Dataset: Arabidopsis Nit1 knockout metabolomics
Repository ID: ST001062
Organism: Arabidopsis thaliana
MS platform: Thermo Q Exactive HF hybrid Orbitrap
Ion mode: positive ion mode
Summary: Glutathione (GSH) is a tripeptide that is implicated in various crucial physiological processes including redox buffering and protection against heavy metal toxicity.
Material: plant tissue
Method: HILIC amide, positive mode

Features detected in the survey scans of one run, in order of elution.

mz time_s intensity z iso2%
322.1434 522 1.5e6 - -
277.1034 522 1.2e6 - -
162.0762 522 9.8e6 - -
113.0711 522 8.5e6 - -
218.1139 522 4.2e6 - -
425.2035 522 2.4e6 1 -
228.1710 522 6.1e6 1 -
180.0868 522 3.9e6 - -
70.0652 522 2.2e6 - -
280.0853 523 9.9e6 1 -
172.1447 523 5.1e6 - -
201.1600 523 2.8e6 - -
133.0972 523 2.2e6 - -
368.7344 523 2.1e6 2 -
217.1297 523 2.1e6 - -
296.1343 523 1.6e6 - -
158.0928 523 1.4e6 - -
186.1603 523 1.4e6 - -
321.1773 523 1.0e7 1 -
116.0707 523 6.2e6 - -
177.1002 523 6.0e6 - -
214.0592 523 5.2e6 - -
198.0851 523 4.3e6 - -
115.0868 523 3.5e6 - -
114.0551 523 3.1e6 - -
218.0663 523 2.0e6 - -
160.0740 523 1.8e6 - -
194.1542 523 1.3e6 - -
185.1649 523 1.2e6 - -
130.0976 523 2.1e6 - -
142.0977 523 1.4e6 - -
100.0758 524 7.8e6 - -
232.2022 524 4.5e6 1 -
288.2034 524 1.7e6 - -
88.0758 524 7.3e6 - -
456.1631 524 1.6e6 - -
247.1768 524 1.6e6 1 -
129.0370 524 1.3e6 - -
261.1561 525 2.5e6 - -
315.1012 525 1.8e6 - -
224.1131 525 1.6e6 - -
301.1696 525 5.3e6 1 -
279.1685 525 1.8e6 - -
360.1504 526 7.2e6 1 6
202.1665 526 5.3e6 - -
189.1732 526 3.7e6 - -
277.1397 526 3.1e6 1 -
132.0479 526 2.1e6 - -
275.1716 526 2.0e6 - -
250.0924 526 1.5e6 - -
238.0923 526 1.3e6 - -
264.1081 526 3.6e6 - -
124.0871 526 3.1e6 - -
244.2023 526 2.6e6 - -
389.1557 526 1.7e6 - -
431.1196 526 1.4e6 - -
308.1454 526 1.2e6 - -
234.0974 527 9.8e6 1 -
337.1608 527 4.4e6 - -
205.0821 527 2.8e6 - -
291.1191 527 2.7e6 1 -
198.0974 527 2.4e6 - -
74.0965 527 2.2e6 - -
333.1771 527 1.8e6 - -
219.0978 527 1.3e6 - -
98.0602 527 1.3e6 - -
322.1068 527 1.2e6 - -
353.1556 527 1.2e6 - -
265.1033 527 1.2e6 - -
221.1134 527 1.0e7 1 -
280.1029 527 6.9e6 1 -
106.0500 527 4.2e6 - -
265.0855 527 2.5e6 - -
428.0981 527 1.7e6 - -
259.2131 527 1.2e6 - -
72.0808 528 3.5e6 - -
246.0611 528 3.2e6 - -
163.1330 528 2.2e6 - -
204.1477 528 2.2e6 - -
524.5212 529 6.9e6 - -
243.0635 529 1.4e6 - -
115.0997 529 3.2e6 - -
131.5418 529 2.5e6 - -
130.7185 529 2.3e6 - -
615.2418 529 6.4e6 1 -
129.3148 529 5.3e6 1 -
132.9820 529 5.0e6 - -
524.5083 529 3.3e6 - -
73.0636 529 1.7e6 - -
288.1294 529 1.1e6 - -
324.2470 530 9.8e6 - -
97.0762 530 7.3e6 - -
261.2514 530 2.5e6 - -
577.4687 530 1.6e6 - -
297.2280 530 2.6e6 - -
132.3995 530 1.5e6 - -
132.9829 531 4.3e6 - -
129.3134 531 4.3e6 - -
333.2724 531 8.0e6 - -
131.1400 531 7.7e6 - -
180.0317 531 1.3e6 - -
204.1477 531 2.2e6 - -
433.2647 531 1.3e6 - -
66.0684 532 8.6e6 - -
130.7168 532 4.7e6 - -
131.5431 532 4.3e6 - -
173.0211 532 2.9e6 - -
263.0337 532 1.6e6 - -
162.0763 532 3.5e6 - -
180.0868 533 3.3e6 - -
129.3149 533 2.9e6 - -
248.2084 533 1.4e6 - -
217.0821 533 1.2e6 - -
131.1025 534 4.9e6 - -
151.6255 534 3.2e6 - -
88.0758 535 6.7e6 - -
336.0963 535 1.8e6 - -
301.1146 535 3.8e6 1 -
287.1354 535 2.2e6 - -
183.0866 536 1.7e6 - -
161.1398 536 2.8e6 - -
244.2023 536 1.7e6 - -
471.1043 537 9.1e6 1 13
337.1245 537 2.7e6 1 -
286.1136 537 6.2e6 1 -
277.1874 537 2.3e6 - -
206.0120 537 1.3e6 - -
289.1510 537 5.6e6 - -
170.0926 537 2.5e6 - -
129.0371 537 1.3e6 - -
219.1706 538 8.9e6 1 -
353.1559 538 1.4e6 - -
170.0579 538 2.3e6 - -
168.9898 538 1.1e6 - -
325.0436 539 3.0e6 - -
439.2515 539 1.6e6 - -
156.0422 539 1.1e6 - -
231.0978 539 3.2e6 - -
199.1889 539 1.1e6 - -
266.1239 540 1.4e6 - -
199.1317 540 4.4e6 2 -
353.1242 540 2.7e6 - -
339.1086 540 1.7e6 - -
258.1452 540 1.0e7 1 -
130.0501 540 6.9e6 1 -
61.0219 541 2.2e6 - -
245.0901 541 1.8e6 - -
61.0229 541 1.4e6 - -
427.1592 541 1.3e6 - -
205.0822 542 7.1e6 - -
206.1523 542 5.6e6 2 -
132.0479 542 2.1e6 - -
746.2351 542 1.4e6 1 -
187.0714 542 8.4e6 1 -
360.1505 542 4.6e6 1 -
206.0553 543 1.8e6 - -
222.0293 543 1.5e6 - -
550.2059 543 1.6e6 - -
91.7829 543 1.6e6 - -
100.0758 544 7.2e6 - -
492.1958 544 5.5e6 1 -
247.1767 544 1.8e6 - -
124.9999 544 4.3e6 - -
86.0965 544 2.3e6 - -
258.1104 544 2.3e6 - -
242.0775 544 1.4e6 - -
292.1222 544 1.3e6 - -
185.0708 545 5.1e6 - -
91.0583 545 4.8e6 - -
304.1507 545 4.2e6 - -
136.0574 545 3.3e6 - -
289.2239 545 3.1e6 - -
119.0532 545 2.9e6 - -
365.1671 545 2.1e6 - -
104.1071 545 1.5e6 - -
272.1242 545 1.3e6 - -
323.1088 545 1.2e6 - -
72.0809 545 4.3e6 - -
296.1610 545 3.0e6 - -
187.1614 545 1.7e6 - -
70.0289 545 1.6e6 - -
181.0612 545 1.6e6 - -
184.7626 545 1.5e6 - -
183.3885 545 1.5e6 - -
185.1284 545 9.0e6 2 -
369.2499 545 8.8e6 1 -
146.0813 545 1.5e6 - -
132.1264 546 9.7e6 - -
305.1459 546 2.1e6 - -
86.0965 546 1.9e6 - -
187.1645 546 1.7e6 - -
181.0583 546 1.5e6 - -
60.0560 546 1.4e6 - -
97.0761 546 1.3e6 - -
184.0658 546 8.2e6 - -
174.1603 546 6.0e6 - -
184.0929 546 1.8e6 - -
476.1618 546 1.5e6 - -
279.1553 546 1.3e6 - -
258.1452 546 6.6e6 - -
